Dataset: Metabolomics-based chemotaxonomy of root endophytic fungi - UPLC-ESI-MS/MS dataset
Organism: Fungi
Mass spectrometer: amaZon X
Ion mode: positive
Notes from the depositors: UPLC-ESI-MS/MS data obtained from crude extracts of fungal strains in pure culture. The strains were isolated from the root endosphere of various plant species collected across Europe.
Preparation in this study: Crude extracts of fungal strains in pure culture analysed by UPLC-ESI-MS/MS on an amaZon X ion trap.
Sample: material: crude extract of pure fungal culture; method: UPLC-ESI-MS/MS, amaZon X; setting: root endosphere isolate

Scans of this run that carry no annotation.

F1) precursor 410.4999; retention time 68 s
ions:
  119.085: 3
  134.134: 8
  162.049: 27
  190.056: 72
  191.061: 8
  283.147: 100
  284.101: 19
  288.361: 3
  289.014: 36
  290.079: 3
  318.991: 3
  320.927: 3
  337.981: 3
  367.030: 3
  379.232: 4
  387.970: 6
  390.787: 3
  394.077: 4

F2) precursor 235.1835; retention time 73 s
ions:
  137.030: 16
  161.179: 18
  173.114: 17
  189.054: 63
  189.965: 79
  191.114: 64
  191.994: 46
  192.902: 26
  193.236: 19
  194.049: 22
  203.976: 21
  207.082: 86
  208.190: 30
  211.894: 23
  216.041: 100
  217.019: 93
  218.063: 71
  219.959: 19

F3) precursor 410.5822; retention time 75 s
ions:
  134.122: 4
  162.060: 23
  190.064: 67
  191.079: 12
  280.072: 2
  283.142: 100
  284.172: 21
  285.174: 4
  288.083: 4
  289.063: 23
  297.989: 2
  312.107: 2
  321.049: 2
  353.150: 2
  366.028: 2
  379.016: 3
  392.135: 3
  394.086: 2

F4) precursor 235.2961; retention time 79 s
ions:
  131.113: 21
  149.081: 40
  157.991: 19
  158.974: 31
  163.058: 29
  176.030: 33
  189.088: 75
  189.976: 49
  191.077: 94
  192.044: 23
  193.070: 41
  193.922: 21
  203.929: 42
  206.991: 73
  216.110: 55
  217.049: 100
  218.054: 47
  220.022: 35

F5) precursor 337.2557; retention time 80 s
ions:
  115.075: 6
  143.068: 30
  144.103: 3
  189.008: 73
  190.054: 4
  193.120: 3
  203.103: 5
  205.088: 100
  206.121: 15
  221.066: 15
  222.065: 4
  231.042: 24
  231.980: 3
  249.002: 26
  250.026: 7
  267.039: 72
  268.056: 9
  319.116: 4

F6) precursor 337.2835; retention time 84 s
ions:
  115.012: 3
  143.047: 24
  189.032: 71
  190.040: 8
  193.114: 4
  203.008: 4
  205.066: 100
  206.074: 15
  221.110: 14
  231.042: 25
  232.069: 8
  249.020: 31
  267.046: 81
  268.016: 11
  303.252: 3
  317.952: 3
  319.098: 4
  320.153: 4

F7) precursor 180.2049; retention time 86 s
ions:
  111.082: 23
  112.991: 60
  117.084: 47
  120.029: 86
  123.009: 100
  138.105: 14
  139.111: 12
  139.897: 57
  148.000: 85
  148.959: 35
  152.178: 56
  153.025: 83
  161.083: 32
  162.867: 51
  163.130: 10
  164.928: 93

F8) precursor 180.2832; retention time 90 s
ions:
  119.116: 14
  120.036: 30
  132.959: 11
  133.959: 25
  148.061: 31
  148.990: 19
  149.930: 20
  153.027: 100
  155.934: 9
  161.002: 24
  161.923: 24
  163.022: 15

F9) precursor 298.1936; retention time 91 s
ions:
  148.055: 2
  153.086: 2
  180.041: 54
  181.081: 3
  182.023: 4
  185.973: 2
  278.934: 4
  279.216: 6
  280.061: 100
  281.058: 11

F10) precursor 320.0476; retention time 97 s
ions:
  150.141: 8
  151.068: 9
  162.019: 12
  190.016: 27
  193.042: 12
  211.068: 23
  219.023: 8
  230.976: 13
  233.025: 14
  242.045: 9
  265.059: 11
  272.068: 16
  283.066: 20
  290.042: 100
  291.048: 13
  297.721: 15
  299.992: 17
  301.084: 86

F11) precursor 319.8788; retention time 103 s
ions:
  156.010: 6
  161.994: 17
  190.054: 16
  211.110: 22
  219.004: 7
  235.071: 9
  241.023: 7
  247.057: 10
  265.078: 9
  282.116: 6
  283.079: 9
  289.015: 10
  290.081: 64
  291.084: 9
  300.045: 19
  301.040: 100
  302.063: 23
  302.962: 6

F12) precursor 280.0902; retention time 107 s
ions:
  120.047: 3
  137.114: 4
  148.056: 5
  153.058: 10
  180.042: 100
  182.033: 12
  219.016: 2
  219.956: 3
  225.181: 2
  230.115: 3
  248.063: 4
  249.091: 5
  252.104: 3
  262.146: 3
  263.178: 3

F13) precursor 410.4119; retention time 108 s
ions:
  134.133: 12
  162.067: 29
  163.100: 4
  190.071: 65
  191.056: 6
  211.252: 2
  283.153: 100
  284.151: 19
  288.267: 3
  288.989: 24
  289.205: 3
  289.979: 3
  321.064: 3
  333.141: 4
  336.182: 3
  379.097: 3
  391.113: 2
  393.073: 3

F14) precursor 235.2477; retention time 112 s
ions:
  157.854: 23
  159.068: 30
  163.109: 39
  173.125: 34
  175.991: 27
  189.118: 81
  189.928: 76
  191.129: 75
  192.083: 46
  193.022: 16
  193.927: 29
  194.133: 20
  207.011: 47
  216.015: 42
  217.050: 100
  217.924: 16
  218.198: 22
  220.067: 19

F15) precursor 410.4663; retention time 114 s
ions:
  134.123: 8
  162.089: 36
  163.141: 4
  190.041: 77
  191.094: 10
  269.164: 5
  283.125: 100
  284.115: 20
  288.286: 4
  288.776: 8
  289.084: 33
  290.056: 9
  298.040: 4
  336.984: 7
  386.886: 4
  387.438: 3
  391.163: 6
  392.014: 5

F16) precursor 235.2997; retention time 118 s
ions:
  136.116: 14
  158.071: 26
  158.966: 22
  161.113: 14
  161.992: 25
  163.030: 28
  166.122: 20
  173.082: 54
  189.110: 56
  189.949: 97
  191.019: 54
  192.054: 37
  193.014: 35
  205.928: 13
  206.975: 56
  207.183: 14
  217.041: 100
  220.038: 66

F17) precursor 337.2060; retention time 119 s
ions:
  115.090: 4
  143.014: 33
  143.985: 4
  189.036: 72
  190.032: 6
  205.080: 100
  206.082: 10
  221.042: 16
  231.032: 32
  249.062: 22
  250.037: 6
  267.053: 83
  268.051: 13
  292.005: 4
  318.047: 6
  318.979: 7
  319.172: 3
  320.148: 4

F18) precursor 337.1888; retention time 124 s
ions:
  115.024: 3
  143.055: 28
  144.027: 6
  189.023: 75
  190.071: 9
  203.057: 4
  205.081: 100
  206.081: 16
  221.099: 11
  231.076: 27
  232.030: 4
  249.009: 27
  250.072: 5
  267.024: 77
  268.068: 9
  291.982: 4
  318.204: 3
  319.092: 12

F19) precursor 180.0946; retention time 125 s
ions:
  120.004: 34
  121.122: 9
  122.021: 8
  124.048: 2
  133.115: 6
  134.990: 8
  147.993: 25
  148.991: 5
  150.177: 6
  150.994: 2
  153.015: 26
  157.177: 3
  158.929: 5
  160.023: 100
  161.071: 34
  162.056: 4
  178.022: 3

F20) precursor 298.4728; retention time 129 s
ions:
  153.059: 3
  180.035: 58
  181.068: 6
  279.172: 8
  280.049: 100
  281.077: 17

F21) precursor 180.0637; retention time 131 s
ions:
  119.981: 2
  125.834: 2
  133.028: 5
  148.117: 5
  150.072: 9
  152.986: 9
  160.084: 100
  161.066: 17
  161.960: 3

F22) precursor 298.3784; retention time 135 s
ions:
  153.042: 4
  180.053: 49
  181.048: 4
  182.041: 4
  279.062: 5
  280.045: 100
  281.023: 11

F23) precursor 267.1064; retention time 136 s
ions:
  123.139: 5
  143.076: 33
  150.062: 4
  163.070: 4
  171.210: 5
  189.016: 100
  189.959: 4
  190.185: 4
  203.191: 7
  205.083: 54
  206.087: 9
  231.034: 15
  233.231: 9
  247.102: 12
  248.089: 10
  249.071: 34
  250.058: 19
  250.865: 5

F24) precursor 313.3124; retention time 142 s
ions:
  131.115: 25
  165.209: 22
  183.025: 22
  195.959: 30
  236.991: 20
  239.209: 20
  248.964: 31
  250.985: 27
  253.959: 20
  257.243: 47
  257.834: 25
  271.772: 22
  283.271: 19
  294.019: 73
  295.145: 44
  296.039: 100
  296.936: 51
  306.151: 26

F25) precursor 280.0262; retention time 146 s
ions:
  120.050: 3
  123.135: 2
  148.085: 7
  153.090: 13
  153.992: 3
  164.061: 2
  166.027: 2
  180.052: 100
  181.050: 2
  182.039: 10
  219.067: 4
  220.037: 2
  245.254: 2
  248.015: 3
  249.074: 4
  252.110: 3
  262.099: 4

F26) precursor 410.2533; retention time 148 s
ions:
  134.103: 8
  135.076: 4
  162.110: 16
  162.970: 3
  190.048: 62
  191.065: 4
  283.132: 100
  284.196: 14
  288.115: 4
  288.965: 26
  289.980: 3
  312.156: 3
  320.885: 3
  345.967: 3
  383.295: 4
  391.113: 5
  392.025: 3
  392.962: 3

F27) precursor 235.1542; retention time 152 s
ions:
  148.084: 20
  149.110: 18
  173.041: 26
  175.928: 30
  189.033: 68
  189.938: 99
  191.089: 29
  192.023: 19
  192.984: 19
  193.967: 18
  203.964: 30
  207.013: 100
  208.979: 29
  210.054: 26
  215.142: 29
  216.084: 20
  217.058: 47
  218.117: 31

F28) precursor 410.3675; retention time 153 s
ions:
  134.095: 7
  135.144: 4
  162.078: 26
  163.127: 3
  190.052: 49
  190.998: 10
  283.135: 100
  284.115: 13
  289.103: 33
  319.004: 3
  335.123: 3
  335.949: 4
  366.986: 3
  390.860: 4
  391.079: 4
  391.831: 4
  393.032: 5
  394.117: 4

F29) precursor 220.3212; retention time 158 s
ions:
  161.115: 61
  178.165: 5
  200.897: 2
  202.126: 100
  203.128: 11

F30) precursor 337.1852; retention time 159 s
ions:
  115.061: 3
  143.054: 25
  144.085: 2
  189.004: 71
  190.045: 11
  193.031: 3
  205.051: 100
  206.117: 21
  221.032: 18
  231.082: 17
  232.027: 4
  249.081: 39
  250.067: 3
  267.058: 78
  268.039: 7
  280.076: 2
  318.169: 3
  319.045: 6

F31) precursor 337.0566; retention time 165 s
ions:
  115.130: 5
  143.057: 22
  189.015: 60
  190.061: 9
  193.049: 3
  202.973: 3
  205.038: 100
  206.103: 8
  221.071: 14
  222.090: 3
  231.048: 30
  231.998: 3
  235.970: 3
  249.084: 23
  250.045: 5
  267.026: 74
  268.071: 11
  319.014: 4

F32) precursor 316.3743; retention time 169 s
ions:
  102.120: 100
  102.929: 3
  114.979: 4
  123.139: 28
  128.128: 8
  158.053: 3
  184.216: 6
  187.178: 2
  214.022: 2
  252.212: 2
  255.112: 10
  257.116: 2
  271.088: 3
  286.872: 2
  296.998: 5
  298.096: 7
  299.074: 18
  314.073: 4

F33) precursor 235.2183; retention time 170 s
ions:
  131.137: 11
  158.013: 16
  159.017: 12
  165.038: 30
  173.044: 16
  175.937: 21
  177.108: 13
  189.061: 44
  189.911: 100
  191.094: 42
  193.061: 29
  206.975: 70
  207.966: 24
  215.926: 14
  217.062: 46
  219.002: 11
  219.978: 25
  222.241: 16

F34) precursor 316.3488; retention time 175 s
ions:
  102.142: 100
  115.025: 9
  123.084: 13
  128.105: 9
  133.053: 4
  139.147: 3
  219.024: 4
  234.946: 5
  255.080: 11
  256.015: 10
  274.922: 4
  279.096: 3
  283.022: 3
  296.962: 10
  298.083: 6
  299.053: 24
  304.772: 4
  305.120: 3

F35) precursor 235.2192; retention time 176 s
ions:
  131.104: 14
  158.975: 12
  163.073: 14
  165.091: 15
  175.022: 14
  175.928: 19
  189.068: 48
  189.887: 50
  191.113: 47
  192.074: 14
  193.037: 24
  193.890: 15
  203.893: 28
  207.050: 100
  216.048: 68
  217.084: 89
  218.050: 35
  219.999: 17

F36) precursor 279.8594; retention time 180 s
ions:
  147.984: 6
  150.053: 3
  153.090: 6
  180.050: 100
  181.020: 5
  182.064: 10
  207.052: 3
  219.027: 13
  219.975: 4
  230.079: 3
  245.020: 3
  249.113: 4
  249.995: 3
  252.083: 4
  260.164: 4
  261.040: 3
  262.147: 5
  263.126: 4

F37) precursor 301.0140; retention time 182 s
ions:
  169.085: 7
  170.926: 4
  180.053: 7
  181.039: 17
  182.063: 4
  186.987: 4
  189.042: 6
  206.996: 7
  243.114: 5
  254.152: 7
  263.248: 5
  279.965: 3
  280.748: 21
  281.113: 82
  282.080: 18
  283.042: 100
  284.126: 21
  297.984: 6

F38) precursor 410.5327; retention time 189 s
ions:
  134.122: 6
  162.090: 26
  163.089: 5
  190.010: 77
  191.027: 10
  283.148: 100
  284.149: 26
  289.090: 34
  290.065: 5
  329.239: 5
  367.297: 6
  388.024: 5
  389.229: 5
  391.094: 10
  392.123: 8
  393.054: 5
  394.078: 6
  405.933: 4

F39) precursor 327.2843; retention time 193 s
ions:
  133.081: 100
  134.064: 7
  177.080: 40
  178.058: 2
  221.117: 9
  239.112: 14
  265.017: 2
  283.147: 16
  309.082: 5
  309.955: 2

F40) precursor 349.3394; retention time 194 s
ions:
  227.928: 44
  235.869: 68
  246.142: 32
  247.022: 44
  280.970: 46
  281.972: 45
  285.012: 58
  296.897: 32
  316.094: 31
  321.019: 41
  323.866: 50
  327.917: 41
  329.077: 34
  330.023: 84
  330.191: 34
  330.969: 70
  331.753: 37
  332.083: 100

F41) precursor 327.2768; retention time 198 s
ions:
  133.077: 100
  134.109: 5
  177.027: 13
  195.134: 5
  212.141: 3
  221.140: 4
  236.011: 6
  238.079: 4
  239.085: 13
  250.059: 5
  267.099: 5
  283.961: 4
  285.024: 4
  290.042: 4
  294.178: 4
  308.098: 19
  309.053: 7
  310.055: 4

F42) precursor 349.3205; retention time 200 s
ions:
  206.010: 23
  216.930: 27
  232.209: 31
  235.918: 21
  241.209: 17
  246.946: 32
  272.779: 16
  280.981: 18
  284.994: 21
  288.084: 45
  320.024: 38
  322.030: 66
  322.193: 21
  329.983: 60
  331.143: 100
  331.952: 33
  332.209: 17
  333.863: 30

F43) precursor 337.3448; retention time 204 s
ions:
  143.046: 23
  189.039: 77
  205.062: 100
  206.089: 13
  220.997: 12
  231.027: 18
  232.021: 3
  249.014: 33
  250.094: 5
  250.928: 3
  252.076: 4
  267.045: 83
  268.055: 8
  281.888: 4
  317.936: 4
  319.082: 11
  320.241: 5
  322.065: 6

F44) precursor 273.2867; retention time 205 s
ions:
  143.082: 13
  144.109: 100
  145.086: 4
  159.084: 5
  167.037: 4
  168.991: 3
  187.053: 3
  209.010: 4
  210.018: 4
  224.986: 5
  228.162: 10
  244.047: 6
  248.957: 5
  251.116: 4
  252.895: 5
  253.978: 28
  255.097: 62
  256.079: 48

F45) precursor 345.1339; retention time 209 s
ions:
  169.073: 17
  313.067: 100
  314.062: 22
  327.117: 16
  328.096: 4

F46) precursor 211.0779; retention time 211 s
ions:
  138.082: 40
  145.845: 8
  150.053: 15
  153.053: 14
  155.117: 12
  156.136: 12
  166.059: 18
  167.057: 11
  168.991: 11
  180.899: 6
  183.191: 100
  189.975: 6
  190.906: 17
  191.151: 31
  192.995: 15
  193.182: 17
  194.022: 31
  209.116: 8

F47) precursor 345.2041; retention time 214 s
ions:
  169.072: 13
  313.074: 100
  314.061: 18
  327.136: 18
  328.100: 4

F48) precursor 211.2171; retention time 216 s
ions:
  107.147: 22
  128.019: 37
  145.959: 16
  151.133: 62
  153.144: 75
  155.125: 12
  163.922: 72
  166.083: 24
  170.147: 15
  174.147: 22
  181.033: 23
  182.052: 16
  183.062: 36
  184.083: 11
  191.034: 33
  192.052: 100
  192.969: 44
  194.166: 54

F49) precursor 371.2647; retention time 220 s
ions:
  131.031: 12
  133.100: 92
  134.043: 8
  177.098: 100
  220.794: 7
  221.128: 27
  235.956: 19
  239.142: 8
  253.918: 6
  257.119: 7
  265.004: 26
  283.104: 32
  307.051: 14
  327.121: 26
  328.079: 7
  353.111: 18
  354.116: 16
  354.942: 7

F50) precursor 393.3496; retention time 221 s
ions:
  267.090: 87
  268.182: 100
  269.092: 59
  279.975: 82
  282.122: 46
  335.093: 46
  338.236: 54
  348.004: 42
  349.017: 65
  351.147: 54
  358.897: 55
  370.863: 53
  371.948: 60
  373.893: 88
  375.090: 91
  376.089: 53
  377.012: 40
  380.459: 58

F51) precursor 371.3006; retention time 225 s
ions:
  133.070: 100
  145.140: 22
  177.067: 100
  236.001: 57
  239.142: 23
  272.018: 31
  283.104: 32
  307.043: 57
  327.147: 33
  347.956: 43
  349.124: 40
  349.972: 43
  352.011: 46
  353.132: 58
  354.095: 47
  355.041: 54
  356.029: 32
  369.197: 36

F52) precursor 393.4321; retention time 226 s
ions:
  251.034: 20
  260.015: 21
  268.101: 36
  279.935: 27
  302.070: 44
  316.147: 23
  335.121: 20
  349.125: 58
  358.030: 34
  363.167: 22
  364.869: 23
  369.908: 20
  371.358: 28
  374.143: 80
  375.029: 45
  375.254: 58
  376.087: 100
  377.110: 39

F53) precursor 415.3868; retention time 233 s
ions:
  133.105: 100
  175.067: 4
  177.086: 77
  178.045: 5
  195.052: 4
  221.066: 28
  223.121: 5
  239.077: 13
  265.090: 9
  283.117: 10
  309.113: 17
  310.087: 5
  327.141: 38
  328.091: 4
  354.144: 5
  371.150: 32
  372.097: 6
  397.057: 8

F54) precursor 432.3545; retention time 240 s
ions:
  403.124: 26
  404.128: 3
  413.243: 4
  414.258: 4
  414.800: 2
  415.205: 100
  416.201: 22

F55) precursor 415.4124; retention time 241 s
ions:
  133.055: 100
  175.098: 20
  177.070: 49
  221.091: 46
  235.152: 19
  253.916: 18
  268.105: 18
  302.038: 44
  309.189: 23
  327.234: 26
  370.055: 18
  371.108: 45
  385.166: 23
  392.994: 29
  396.156: 45
  397.168: 47
  398.023: 43
  399.080: 34

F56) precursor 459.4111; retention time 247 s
ions:
  133.106: 90
  177.076: 100
  221.046: 58
  264.742: 46
  265.062: 30
  283.171: 22
  309.140: 39
  326.077: 20
  327.081: 31
  346.951: 20
  371.199: 70
  372.262: 31
  413.998: 38
  415.185: 65
  439.974: 26
  441.214: 54
  442.147: 29
  447.522: 23

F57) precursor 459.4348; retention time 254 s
ions:
  133.152: 34
  177.091: 73
  221.081: 59
  235.993: 45
  237.049: 26
  395.033: 38
  398.980: 29
  415.104: 32
  416.208: 42
  426.195: 24
  428.163: 25
  435.233: 23
  436.825: 37
  439.967: 48
  440.166: 33
  441.085: 48
  442.148: 100
  443.124: 60

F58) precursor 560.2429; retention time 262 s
ions:
  188.992: 6
  335.209: 5
  348.983: 21
  363.178: 5
  413.117: 7
  425.095: 5
  478.894: 6
  498.073: 8
  513.893: 6
  515.083: 8
  518.122: 8
  540.857: 5
  541.108: 8
  541.450: 9
  541.887: 6
  542.196: 13
  543.176: 100
  544.161: 34

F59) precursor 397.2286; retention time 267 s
ions:
  247.085: 21
  248.019: 5
  265.073: 100
  266.035: 23

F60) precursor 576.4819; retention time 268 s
ions:
  183.147: 11
  211.114: 38
  251.093: 32
  279.049: 10
  326.171: 80
  327.142: 20
  414.276: 9
  461.229: 100
  462.236: 25
  463.205: 14
  513.041: 10
  514.981: 10
  540.184: 11
  557.053: 12
  558.144: 24
  558.984: 18
  560.019: 19
  561.177: 26

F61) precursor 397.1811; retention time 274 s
ions:
  209.028: 3
  247.055: 14
  265.067: 100
  266.095: 15
  283.190: 7
  308.133: 5
  326.065: 4
  335.273: 4
  337.093: 11
  338.020: 4
  351.008: 7
  354.002: 4
  361.072: 3
  377.205: 10
  377.711: 4
  378.136: 15
  379.108: 18
  380.054: 6

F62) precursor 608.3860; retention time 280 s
ions:
  311.062: 4
  405.229: 3
  423.090: 4
  441.176: 5
  485.081: 3
  530.995: 3
  545.060: 5
  545.711: 3
  547.171: 3
  548.169: 4
  560.109: 3
  563.000: 4
  564.318: 4
  589.171: 12
  590.079: 10
  591.204: 100
  592.191: 27
  593.104: 5

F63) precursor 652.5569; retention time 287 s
ions:
  409.008: 8
  409.969: 6
  411.065: 15
  440.205: 10
  531.960: 7
  539.083: 6
  563.083: 6
  580.244: 7
  581.185: 22
  589.021: 7
  632.994: 7
  633.165: 8
  633.975: 16
  634.255: 9
  635.226: 100
  635.966: 12
  636.215: 26
  646.524: 6

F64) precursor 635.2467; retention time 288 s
ions:
  243.063: 36
  314.954: 36
  392.118: 100
  393.113: 64
  394.009: 92
  394.897: 61
  498.928: 31
  503.212: 37
  545.062: 47
  556.052: 92
  571.062: 91
  573.089: 68
  587.972: 31
  591.083: 41
  598.043: 37
  616.194: 83
  617.098: 96
  618.034: 41

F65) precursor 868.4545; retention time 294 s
ions:
  414.376: 4
  415.272: 3
  722.352: 15
  723.406: 14
  724.380: 4
  848.104: 2
  850.434: 100
  850.599: 12
  851.415: 70
  852.461: 15
  866.452: 32

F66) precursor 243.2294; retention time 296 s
ions:
  168.072: 87
  169.079: 11
  170.028: 16
  172.011: 4
  185.011: 3
  186.052: 100
  187.010: 9
  187.962: 10
  199.971: 2
  205.952: 4
  208.034: 4
  216.028: 2
  223.006: 3
  223.205: 3
  224.088: 8
  224.938: 3

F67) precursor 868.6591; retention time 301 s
ions:
  396.301: 2
  414.372: 3
  704.349: 2
  705.397: 3
  722.395: 8
  723.423: 6
  848.267: 3
  849.060: 3
  849.324: 2
  850.002: 5
  850.466: 99
  850.931: 5
  851.406: 61
  851.578: 13
  852.429: 41
  862.440: 5
  865.446: 4
  866.422: 100

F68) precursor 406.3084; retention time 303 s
ions:
  177.070: 54
  199.108: 47
  220.911: 25
  221.121: 33
  232.005: 21
  295.051: 22
  349.034: 20
  362.164: 20
  369.176: 33
  375.075: 25
  378.105: 32
  384.098: 27
  386.839: 26
  387.164: 56
  388.170: 55
  389.107: 100
  390.081: 24
  393.192: 45

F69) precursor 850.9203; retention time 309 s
ions:
  396.299: 30
  397.226: 14
  397.396: 5
  398.332: 8
  628.053: 5
  704.395: 66
  705.383: 100
  706.368: 52
  759.470: 6
  782.897: 6
  792.617: 5
  803.042: 5
  807.304: 7
  819.229: 6
  830.995: 5
  833.097: 7
  849.363: 5

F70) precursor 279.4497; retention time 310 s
ions:
  130.126: 22
  146.989: 12
  148.120: 19
  153.050: 12
  161.173: 7
  165.008: 12
  168.056: 8
  174.019: 11
  180.056: 100
  182.187: 8
  199.928: 8
  218.987: 46
  234.027: 9
  249.069: 8
  252.905: 7
  260.100: 31
  261.095: 31
  262.157: 24

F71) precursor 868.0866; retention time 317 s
ions:
  414.294: 11
  721.351: 3
  722.367: 26
  723.371: 24
  724.358: 4
  850.457: 11
  851.448: 8
  865.556: 3
  866.482: 100

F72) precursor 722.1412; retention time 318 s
ions:
  398.301: 3
  412.326: 2
  413.428: 3
  414.340: 22
  415.331: 9
  574.345: 3
  575.365: 3
  576.298: 47
  577.334: 25
  578.331: 9
  703.106: 4
  704.356: 17
  705.372: 10
  720.381: 100

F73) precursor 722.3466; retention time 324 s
ions:
  378.252: 11
  379.285: 13
  381.318: 4
  396.316: 7
  414.307: 68
  415.334: 23
  416.400: 4
  560.346: 14
  561.363: 16
  562.324: 5
  575.268: 5
  576.307: 100
  577.325: 53
  578.320: 25
  703.766: 7
  704.349: 29
  705.339: 11
  720.338: 87

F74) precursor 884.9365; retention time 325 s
ions:
  368.339: 9
  382.287: 12
  384.323: 6
  396.319: 19
  397.315: 10
  412.336: 14
  414.335: 11
  704.368: 33
  705.339: 13
  720.311: 5
  722.356: 7
  738.333: 5
  852.421: 14
  866.430: 100
  867.431: 54
  868.424: 10
  882.451: 44
  883.430: 26
